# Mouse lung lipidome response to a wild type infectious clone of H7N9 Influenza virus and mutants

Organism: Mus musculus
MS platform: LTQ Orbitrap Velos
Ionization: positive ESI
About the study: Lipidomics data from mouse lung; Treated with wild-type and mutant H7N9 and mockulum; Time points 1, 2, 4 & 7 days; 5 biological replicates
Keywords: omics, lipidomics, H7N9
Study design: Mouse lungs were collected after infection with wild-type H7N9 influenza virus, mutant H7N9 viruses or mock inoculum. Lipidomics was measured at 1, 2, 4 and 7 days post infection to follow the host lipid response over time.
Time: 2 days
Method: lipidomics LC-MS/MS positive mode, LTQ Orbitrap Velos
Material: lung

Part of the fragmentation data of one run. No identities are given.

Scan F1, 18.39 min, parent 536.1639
mz_array = [104.1071, 147.0655, 149.0448, 167.0553, 184.0732, 221.0842, 223.0633, 225.0425, 239.0949, 281.0511, 283.0280, 299.0617, 326.9654, 341.0177, 344.9761, 355.0709, 359.0289, 415.0366]
intensity_array = [26, 57, 702, 134, 53, 131, 70, 73, 56, 810, 23, 999, 92, 91, 365, 28, 119, 181]

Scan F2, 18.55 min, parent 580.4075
mz_array = [183.9639, 439.3096, 482.4673, 517.3531, 522.3066, 524.2520, 535.3586, 550.2234, 562.3138, 563.3931]
intensity_array = [999, 130, 32, 56, 300, 96, 379, 23, 217, 38]

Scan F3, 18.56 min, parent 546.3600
mz_array = [104.1072, 125.0000, 184.0734, 486.2670, 487.2703, 528.3448, 546.3553]
intensity_array = [502, 22, 999, 26, 80, 86, 138]

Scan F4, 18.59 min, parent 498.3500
mz_array = [104.1070, 105.1103, 167.9794, 184.0732, 185.0768, 186.0775, 315.2796, 437.2036, 480.3344, 498.3446]
intensity_array = [496, 163, 75, 999, 409, 337, 26, 275, 109, 225]

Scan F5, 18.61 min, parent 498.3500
mz_array = [104.0836, 184.0338, 185.0476, 186.0300, 435.3442, 437.2316, 453.2863, 478.4023, 479.4528, 480.3600, 481.2910]
intensity_array = [54, 163, 78, 62, 59, 141, 65, 34, 25, 999, 56]

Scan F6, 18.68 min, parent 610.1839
mz_array = [100.1122, 149.0448, 167.0552, 184.0732, 185.0765, 221.0841, 225.0426, 239.0946, 266.9989, 281.0511, 285.0096, 299.0617, 344.9763, 355.0697, 400.9844, 415.0364, 418.9955, 425.3251]
intensity_array = [26, 190, 43, 291, 33, 320, 29, 165, 63, 171, 386, 203, 69, 999, 150, 84, 87, 37]

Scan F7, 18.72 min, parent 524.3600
mz_array = [184.0281, 185.0277, 186.0454, 504.5303, 505.3978, 506.3592, 507.0488]
intensity_array = [330, 105, 38, 37, 999, 620, 39]

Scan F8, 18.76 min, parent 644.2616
mz_array = [225.9386, 305.9842, 345.9834, 504.3698, 505.3403, 567.2435, 581.4496, 585.2919, 586.4529, 598.3785, 599.5140, 600.4317, 608.3291, 625.4014, 626.2910, 627.3246]
intensity_array = [147, 58, 23, 175, 32, 24, 43, 63, 22, 22, 21, 255, 37, 29, 999, 122]

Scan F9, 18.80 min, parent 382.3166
mz_array = [103.0375, 175.1047, 207.2496, 293.3123, 312.2917, 319.2291, 322.3152, 337.2317, 338.0698, 339.1915, 346.2680, 347.3455, 364.3073, 365.4280]
intensity_array = [999, 437, 21, 27, 22, 36, 37, 246, 26, 24, 61, 43, 655, 70]

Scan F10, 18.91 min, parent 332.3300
mz_array = [91.1130, 99.0757, 113.0889, 123.0915, 155.0086, 169.0639, 185.0331, 203.1297, 211.1960, 212.2371, 213.0858, 240.2620, 254.0871, 255.0620, 256.1004, 261.0286, 269.1372, 272.2597, 274.0925, 276.2286, 287.1011, 290.2060, 291.2433, 296.1618, 297.1355, 300.1628, 314.1986, 315.2883]
intensity_array = [46, 59, 83, 46, 59, 85, 50, 61, 63, 353, 55, 376, 69, 107, 58, 70, 292, 49, 78, 58, 999, 143, 120, 43, 56, 46, 274, 273]

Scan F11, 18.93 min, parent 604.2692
mz_array = [319.2412, 341.2599, 390.2753, 463.4311, 519.4302, 531.3607, 541.4589, 544.3611, 545.3026, 546.3990, 559.4460, 574.3875, 586.2997, 587.3763]
intensity_array = [28, 39, 24, 74, 28, 45, 29, 254, 44, 214, 68, 28, 999, 99]

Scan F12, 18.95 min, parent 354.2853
mz_array = [103.0307, 175.0343, 266.9967, 309.1729, 336.3677, 337.1986]
intensity_array = [999, 670, 72, 47, 113, 416]

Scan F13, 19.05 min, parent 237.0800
mz_array = [116.9681, 134.9787, 152.9892, 195.0360, 237.0831]
intensity_array = [571, 86, 25, 999, 138]

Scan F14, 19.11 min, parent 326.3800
mz_array = [124.0730, 163.1062, 175.0677, 183.1155, 197.1070, 212.1391, 250.9982, 252.1802, 253.7568, 267.1307, 268.2351, 270.1219, 272.1998, 281.2043, 282.0896, 283.1131, 284.1523, 285.0893, 286.0529, 290.2147, 291.2557, 298.2227, 308.1519, 309.2783]
intensity_array = [22, 23, 98, 57, 22, 33, 786, 47, 30, 577, 42, 32, 20, 85, 35, 59, 193, 999, 22, 33, 56, 21, 403, 257]

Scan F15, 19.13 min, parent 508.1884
mz_array = [108.0944, 149.0449, 223.0634, 225.0418, 226.1142, 281.0507, 285.0097, 291.8283, 297.0824, 299.0611, 313.8228, 341.0110, 343.1568, 355.0694, 360.0323, 367.2847, 457.2036]
intensity_array = [54, 155, 999, 121, 71, 532, 78, 55, 156, 597, 52, 68, 56, 618, 56, 479, 58]

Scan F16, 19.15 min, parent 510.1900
mz_array = [104.1070, 184.0730, 223.0623, 224.9482, 225.0607, 228.2724, 255.2305, 265.0187, 271.0107, 283.0476, 284.2321, 290.8263, 301.0583, 324.3140, 346.0405, 357.0669, 492.3521]
intensity_array = [195, 999, 96, 26, 43, 27, 55, 29, 28, 38, 26, 30, 72, 29, 30, 53, 41]

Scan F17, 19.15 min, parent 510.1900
mz_array = [148.9871, 150.9678, 167.0044, 184.0035, 223.0780, 224.0315, 225.1278, 297.0692, 298.0455, 299.0652, 371.1234, 372.2184, 373.0965, 446.1747, 447.1423, 463.9906, 465.0584, 492.4051]
intensity_array = [50, 21, 38, 67, 51, 22, 66, 48, 37, 89, 43, 42, 247, 28, 574, 112, 999, 75]

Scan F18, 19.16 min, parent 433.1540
mz_array = [159.0631, 215.1105, 223.0164, 244.9613, 271.1699, 279.0764, 321.0085, 322.9165, 335.1745, 345.1095, 377.1162, 377.8994, 415.3261]
intensity_array = [25, 119, 61, 98, 127, 258, 332, 59, 923, 22, 999, 39, 44]

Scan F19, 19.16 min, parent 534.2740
mz_array = [100.1124, 147.0204, 147.1172, 215.1427, 223.0515, 244.9972, 271.2050, 279.1145, 321.0287, 335.1769, 376.1742, 377.0912, 377.1807, 433.1535]
intensity_array = [24, 29, 29, 51, 51, 182, 75, 102, 216, 67, 23, 479, 30, 999]

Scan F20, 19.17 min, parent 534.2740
mz_array = [433.1164, 433.7200, 478.2052, 488.3578, 489.1964]
intensity_array = [999, 38, 314, 31, 142]

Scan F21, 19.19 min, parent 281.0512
mz_array = [105.0891, 123.1673, 139.0737, 151.1012, 165.1814, 169.1701, 175.2223, 179.2252, 183.1382, 185.1130, 193.1811, 199.2264, 207.1681, 211.1476, 221.1419, 223.1770, 225.2709, 239.2568, 245.2186, 246.2475, 262.2603, 263.2359, 264.2183, 264.9734]
intensity_array = [20, 28, 31, 22, 38, 41, 28, 34, 29, 23, 36, 49, 70, 20, 572, 57, 35, 36, 230, 89, 42, 999, 253, 21]

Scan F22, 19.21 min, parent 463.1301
mz_array = [121.0742, 197.0211, 239.1762, 281.0105, 286.3503, 297.0804, 305.2729, 308.2700, 347.2734, 364.2234, 373.2659, 399.1874, 400.2150, 403.3433, 405.0909, 406.9498, 417.3705, 419.3158, 420.2328, 421.1945, 422.2418, 427.2216, 428.0166, 430.1634, 433.3886, 444.5458, 445.3851, 446.1356]
intensity_array = [33, 57, 33, 23, 23, 152, 57, 101, 32, 32, 26, 35, 68, 62, 66, 41, 83, 229, 314, 25, 36, 25, 30, 33, 36, 194, 452, 999]

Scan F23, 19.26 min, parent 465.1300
mz_array = [106.0659, 112.9997, 117.0098, 147.0202, 165.0308, 169.8779, 195.0413, 213.0517, 259.0129, 374.3393, 426.9401, 447.1635]
intensity_array = [21, 248, 248, 170, 128, 21, 393, 999, 765, 22, 20, 27]

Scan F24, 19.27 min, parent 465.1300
mz_array = [113.0495, 171.0236, 212.9999, 258.9026, 409.1339, 419.3935, 420.2304, 446.2557, 447.3213, 448.1213]
intensity_array = [28, 27, 228, 999, 337, 40, 66, 46, 97, 117]

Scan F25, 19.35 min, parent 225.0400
mz_array = [97.1176, 105.1454, 109.1137, 113.0004, 123.1600, 137.1557, 141.0303, 165.1585, 179.0748, 183.0301, 189.1705, 197.0853, 207.0813, 208.9620, 210.9991]
intensity_array = [25, 24, 25, 21, 25, 30, 29, 34, 41, 135, 99, 23, 451, 999, 28]

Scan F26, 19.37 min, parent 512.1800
mz_array = [149.0551, 151.0796, 167.0302, 169.0784, 184.1410, 224.1475, 225.0253, 225.9336, 298.2229, 299.1203, 300.1873, 301.0633, 373.1315, 374.1777, 375.1260, 431.3614, 448.2321, 449.1855, 450.0482, 456.1412, 465.5596, 466.5325, 467.1794, 468.2267, 469.4195, 493.5129, 494.3753, 495.4514]
intensity_array = [29, 58, 25, 47, 42, 34, 77, 33, 35, 87, 37, 54, 125, 83, 225, 26, 57, 723, 25, 104, 69, 412, 999, 29, 73, 175, 101, 60]

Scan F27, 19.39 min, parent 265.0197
mz_array = [111.0742, 123.0482, 125.0681, 129.1481, 135.1640, 139.1796, 149.0866, 149.8288, 151.1619, 153.0679, 164.9996, 167.1208, 169.2090, 177.2285, 191.1750, 195.1478, 203.2588, 205.1438, 207.2219, 208.1857, 209.1336, 219.2242, 220.2447, 224.0419, 228.2561, 229.1436, 237.2979, 247.2156]
intensity_array = [76, 50, 72, 37, 124, 36, 98, 37, 39, 35, 81, 95, 33, 52, 65, 39, 68, 140, 144, 52, 68, 108, 44, 58, 32, 115, 37, 999]

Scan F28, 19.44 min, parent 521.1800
mz_array = [100.1120, 104.1069, 105.1105, 107.9259, 111.1168, 184.0730, 185.0771, 293.1795, 313.2724, 339.0555, 364.1766, 415.1783, 452.7401, 460.9343, 464.1134, 474.9304, 477.2574, 478.2661, 502.3317, 503.3315, 506.0298]
intensity_array = [30, 468, 48, 20, 22, 999, 79, 27, 35, 36, 27, 27, 21, 20, 21, 25, 97, 43, 43, 82, 26]

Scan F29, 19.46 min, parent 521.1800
mz_array = [151.1398, 184.0571, 277.2115, 281.1555, 293.1993, 299.1101, 313.2101, 339.1058, 417.3999, 447.3900, 457.1516, 458.2214, 459.3517, 460.4059, 461.4135, 463.4018, 475.3423, 476.3263, 477.3592, 485.3886, 487.1152, 488.5658, 489.4167, 502.3664, 503.3808, 504.4362, 512.3008, 513.1526]
intensity_array = [37, 439, 36, 38, 57, 52, 41, 35, 34, 30, 79, 63, 100, 81, 159, 86, 142, 203, 97, 54, 54, 77, 60, 999, 735, 88, 66, 41]

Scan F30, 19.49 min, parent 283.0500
mz_array = [97.1294, 123.1341, 133.1684, 135.1391, 149.1285, 151.0585, 155.0781, 157.1512, 171.1488, 177.1632, 191.1981, 199.2175, 213.2104, 223.1585, 225.2062, 227.0824, 237.2487, 239.2668, 241.2268, 242.0400, 247.2490, 248.2156, 255.1957, 265.2166, 266.1511, 267.0549, 280.9802]
intensity_array = [20, 52, 32, 24, 31, 23, 21, 23, 21, 35, 22, 31, 74, 89, 47, 81, 104, 20, 32, 52, 237, 27, 20, 999, 41, 140, 23]

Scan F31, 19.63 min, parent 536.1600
mz_array = [100.1122, 147.0655, 149.0448, 167.0551, 173.0806, 184.0729, 221.0840, 223.0634, 225.0430, 239.0947, 271.9835, 281.0511, 299.0617, 326.9655, 341.0175, 344.9763, 359.0280, 415.0364, 435.1592]
intensity_array = [25, 57, 629, 121, 64, 57, 117, 97, 42, 60, 23, 765, 999, 79, 107, 265, 167, 399, 41]

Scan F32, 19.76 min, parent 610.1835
mz_array = [149.0447, 167.0553, 184.0731, 221.0840, 225.0428, 239.0946, 266.9987, 281.0510, 285.0094, 299.0614, 344.9760, 355.0695, 400.9835, 415.0356, 418.9946, 425.3258]
intensity_array = [164, 34, 73, 298, 31, 126, 61, 168, 320, 198, 50, 999, 116, 82, 62, 42]

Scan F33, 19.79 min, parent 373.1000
mz_array = [135.0188, 149.0442, 195.0356, 196.0414, 197.0404, 266.9981, 267.9998, 268.9956, 283.0497, 283.2632, 284.2668, 285.0093, 286.0107, 287.0065, 301.0573, 324.3990, 335.3849, 336.0055, 348.3184, 357.0674]
intensity_array = [23, 39, 43, 31, 39, 45, 26, 198, 36, 999, 240, 223, 139, 987, 59, 23, 24, 21, 20, 833]

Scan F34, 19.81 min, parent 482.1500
mz_array = [104.1071, 105.1103, 124.9996, 181.0259, 182.0285, 184.0732, 185.0768, 240.0991, 241.1035, 341.2961]
intensity_array = [999, 152, 33, 115, 32, 184, 46, 157, 55, 23]

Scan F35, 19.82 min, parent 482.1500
mz_array = [104.0580, 105.1108, 181.0738, 181.9804, 184.1139, 240.1115, 241.0261, 339.2730, 340.3305, 341.3431, 419.3340, 421.2798, 422.2704, 437.3468, 439.5175, 446.3108, 464.2729, 465.4755]
intensity_array = [509, 105, 141, 35, 47, 187, 153, 51, 35, 169, 136, 86, 81, 219, 36, 31, 999, 776]

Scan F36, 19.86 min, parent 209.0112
mz_array = [84.9977, 87.0902, 96.0784, 107.1448, 121.0895, 123.1590, 131.0609, 135.1750, 137.0813, 141.0964, 149.0858, 151.1479, 153.1264, 163.1508, 165.1313, 167.0577, 167.9627, 177.1481, 191.1120, 192.1225, 192.9634, 193.8932, 194.9336]
intensity_array = [62, 64, 38, 93, 146, 55, 20, 70, 76, 26, 99, 129, 40, 87, 105, 130, 53, 25, 999, 23, 935, 44, 32]

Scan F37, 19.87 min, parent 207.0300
mz_array = [125.0711, 147.1174, 163.0541, 164.9300, 165.9975, 189.1638, 192.9814, 207.0320]
intensity_array = [705, 22, 41, 52, 26, 32, 27, 999]

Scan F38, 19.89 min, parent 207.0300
mz_array = [111.0754, 119.0824, 123.1536, 125.0607, 131.0311, 133.1438, 135.0795, 139.8527, 141.0159, 143.9815, 147.0378, 151.1027, 161.1634, 166.0490, 179.1386, 188.2397, 189.1636, 189.8590, 193.0446, 197.0288, 204.0501]
intensity_array = [42, 86, 167, 539, 61, 121, 148, 79, 47, 47, 68, 355, 140, 256, 204, 123, 999, 137, 761, 34, 417]

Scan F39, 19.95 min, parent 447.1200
mz_array = [100.1113, 147.0655, 149.0222, 149.0447, 151.0415, 172.1319, 225.0450, 259.0125, 332.2985, 341.0194, 342.0171, 343.0156, 359.0288, 360.0286, 361.0259, 431.0847]
intensity_array = [43, 41, 56, 251, 92, 37, 45, 91, 41, 60, 75, 731, 172, 163, 999, 111]

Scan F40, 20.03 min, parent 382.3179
mz_array = [103.0585, 115.1574, 175.0456, 284.2687, 300.2395, 309.2395, 318.3057, 319.3273, 322.3942, 326.8522, 337.1803, 346.3124, 347.3136, 364.2710, 365.3354, 382.3171]
intensity_array = [999, 24, 449, 22, 36, 32, 23, 50, 50, 29, 363, 25, 39, 384, 135, 72]

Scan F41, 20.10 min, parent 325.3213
mz_array = [95.0861, 97.1011, 109.1009, 123.1175, 135.1162, 137.1325, 151.1488, 163.1467, 242.2036, 293.1837, 307.2088, 307.2554, 310.9658, 325.3223]
intensity_array = [284, 225, 291, 173, 149, 227, 146, 152, 150, 164, 135, 264, 202, 999]

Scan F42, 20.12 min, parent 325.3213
mz_array = [97.0942, 109.1487, 123.0891, 135.1030, 137.1688, 149.1826, 171.0432, 179.0477, 185.0811, 211.1314, 237.1466, 241.1425, 243.1925, 251.2225, 265.2527, 266.0192, 267.1895, 268.1441, 269.1942, 279.2460, 280.3303, 281.2542, 283.1729, 289.3539, 293.2816, 297.1945, 307.2215, 308.2065]
intensity_array = [28, 23, 48, 25, 31, 43, 26, 52, 29, 28, 27, 24, 25, 30, 111, 53, 77, 57, 63, 122, 249, 29, 32, 72, 65, 48, 999, 159]

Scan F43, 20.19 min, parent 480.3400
mz_array = [104.0782, 180.9848, 184.0258, 240.0589, 272.9933, 274.0302, 339.3061, 417.3102, 419.1910, 421.3613, 435.2932, 462.3340, 463.3331]
intensity_array = [180, 113, 43, 180, 63, 34, 336, 58, 35, 42, 85, 999, 37]

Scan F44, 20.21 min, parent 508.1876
mz_array = [148.9825, 166.9580, 223.0424, 297.0620, 367.3723, 371.0706, 421.3692, 445.1283, 461.1853, 461.9182, 463.0232, 489.5262, 490.4690]
intensity_array = [91, 64, 113, 162, 40, 321, 29, 618, 38, 31, 999, 30, 55]

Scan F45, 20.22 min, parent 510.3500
mz_array = [104.0850, 184.0253, 373.2380, 447.1731, 464.5549, 465.2745, 492.3852, 493.3034]
intensity_array = [26, 239, 27, 61, 29, 111, 999, 31]

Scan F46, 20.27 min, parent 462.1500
mz_array = [257.0854, 308.2775, 377.2986, 381.3206, 399.2634, 400.3072, 401.3052, 402.1546, 417.1916, 418.2163, 419.1764, 443.3643, 444.3184, 445.1136]
intensity_array = [41, 25, 104, 42, 77, 36, 104, 29, 153, 446, 256, 79, 211, 999]

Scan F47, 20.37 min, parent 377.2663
mz_array = [95.0856, 109.1012, 117.0099, 133.0858, 147.0204, 165.0310, 175.0158, 179.9475, 241.0622, 321.0283, 359.2832, 377.2660]
intensity_array = [13, 10, 17, 11, 159, 48, 27, 7, 21, 360, 8, 999]

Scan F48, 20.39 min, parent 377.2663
mz_array = [89.1181, 113.0855, 195.1522, 247.1179, 261.1342, 267.0382, 291.2850, 293.3250, 303.3690, 314.3185, 317.1329, 319.3607, 321.0378, 321.9675, 332.2040, 333.1471, 359.2760, 360.2696, 361.2279]
intensity_array = [20, 36, 132, 32, 44, 26, 20, 29, 28, 29, 87, 55, 999, 98, 78, 50, 397, 87, 82]

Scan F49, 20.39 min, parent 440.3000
mz_array = [266.2838, 267.2874, 268.2906, 284.2944, 285.2978, 286.3010, 365.2633, 366.2671, 422.2924, 440.3040]
intensity_array = [678, 404, 999, 188, 129, 379, 35, 118, 155, 107]

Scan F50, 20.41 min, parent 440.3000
mz_array = [268.2734, 284.2851, 285.2940, 286.3501, 397.3628, 420.3152, 421.3288, 422.3047, 423.2510]
intensity_array = [23, 83, 155, 150, 43, 54, 437, 999, 29]

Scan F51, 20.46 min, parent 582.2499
mz_array = [184.0731, 244.9972, 321.0282, 377.0912, 433.1534]
intensity_array = [20, 57, 136, 629, 999]
